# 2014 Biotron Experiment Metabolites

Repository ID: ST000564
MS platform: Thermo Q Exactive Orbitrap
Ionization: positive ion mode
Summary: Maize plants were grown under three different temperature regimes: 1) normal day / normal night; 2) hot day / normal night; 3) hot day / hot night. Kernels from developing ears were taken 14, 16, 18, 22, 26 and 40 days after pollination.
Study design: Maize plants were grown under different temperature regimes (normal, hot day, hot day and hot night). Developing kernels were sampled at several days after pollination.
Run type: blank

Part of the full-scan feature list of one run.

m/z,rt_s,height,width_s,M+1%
805.5568,926,1.3e5,106,-
407.2793,926,1.2e5,4,27
86.0972,926,1.9e5,41,-
89.5071,926,1.9e5,2,-
100.0593,927,8.9e4,315,-
324.2896,927,3.6e4,6,-
81.5211,928,4.1e4,14,-
98.0801,928,5.4e4,145,-
284.3311,929,5.4e4,28,-
113.0171,929,5.2e4,5,-
89.5072,930,2.6e5,3,-
715.5475,930,5.4e4,53,-
357.8033,930,4.5e4,9,-
701.5309,930,4.8e4,25,-
413.2329,930,5.2e4,6,-
269.2113,931,6.7e4,17,-
742.5400,931,9.4e4,64,53
110.5222,932,2.8e5,11,-
394.3526,932,4.6e4,5,-
804.5500,932,2.4e5,109,-
700.5262,932,9.9e4,45,-
89.5071,933,2.5e5,3,-
274.1596,934,1.1e5,5,-
275.1626,934,3.9e4,4,-
112.5202,934,3.6e4,6,-
89.5072,935,2.3e5,2,-
225.0912,935,4.1e4,5,-
101.0606,935,9.4e4,4,-
162.1278,935,4.4e4,4,-
89.5072,936,2.3e5,3,-
132.0355,936,7.7e4,1,-
123.0492,936,5.0e4,4,-
133.5304,936,4.5e4,5,-
412.7775,936,3.9e4,8,-
794.6043,937,4.0e4,7,-
352.3207,937,3.0e5,5,22
121.1016,937,4.7e4,5,-
410.3738,937,5.5e4,5,-
350.3268,937,4.9e4,5,-
716.5230,937,4.3e4,10,-
374.3027,938,1.5e5,6,23
405.2669,938,4.8e4,8,-
195.1234,938,4.3e4,35,-
797.5919,939,5.0e4,13,-
714.5450,940,1.0e5,79,-
358.3677,940,3.9e4,12,-
89.5071,940,2.6e5,3,-
279.1592,940,5.7e4,8,-
83.0808,941,2.3e5,4,-
83.0770,941,8.6e4,3,-
840.6224,941,3.9e4,12,-
110.5222,942,3.2e5,8,-
98.0481,942,4.7e4,70,-
469.3787,942,4.4e4,29,-
235.2056,942,3.7e4,3,-
268.2638,942,3.7e4,9,-
89.5071,942,2.5e5,2,-
798.0938,942,4.2e4,10,-
86.0971,942,1.9e5,9,-
110.5222,943,2.9e5,5,-
126.0777,943,1.1e5,26,-
407.1828,943,7.0e4,10,-
180.9901,943,3.8e4,20,-
141.0912,943,3.7e4,24,-
778.5358,943,3.6e4,8,-
419.2823,943,4.3e4,16,-
83.0809,944,2.1e5,2,-
83.0811,945,2.2e5,6,-
119.0859,945,6.6e4,5,-
274.1593,945,6.0e4,4,-
809.0862,945,3.6e4,5,-
770.5685,946,9.6e4,126,-
81.5211,946,3.6e4,8,-
101.0605,946,1.0e5,4,-
792.5892,946,3.6e4,15,-
820.6074,950,4.4e4,17,-
89.5071,950,2.5e5,9,-
554.1754,951,1.1e5,4,-
556.1748,951,3.6e4,4,-
83.0528,951,1.8e5,4,-
555.1767,952,5.9e4,5,-
846.6619,952,3.6e4,14,-
830.5659,952,3.6e4,10,-
102.5360,952,4.3e4,8,-
731.6077,954,2.5e5,137,-
788.5452,954,1.3e5,41,-
459.2445,954,7.6e4,47,-
102.0344,955,2.9e5,67,-
89.5071,955,2.6e5,3,-
382.2867,955,3.6e4,4,-
844.6541,955,1.6e5,78,-
83.0446,955,7.7e4,2,-
116.0530,955,5.3e4,4,-
219.1746,956,1.0e5,4,-
465.3867,956,7.0e4,35,-
83.0524,956,2.0e5,3,-
356.3240,956,3.7e4,42,-
235.2056,956,1.5e5,5,-
366.3072,956,7.9e4,44,-
130.0501,957,4.0e4,20,-
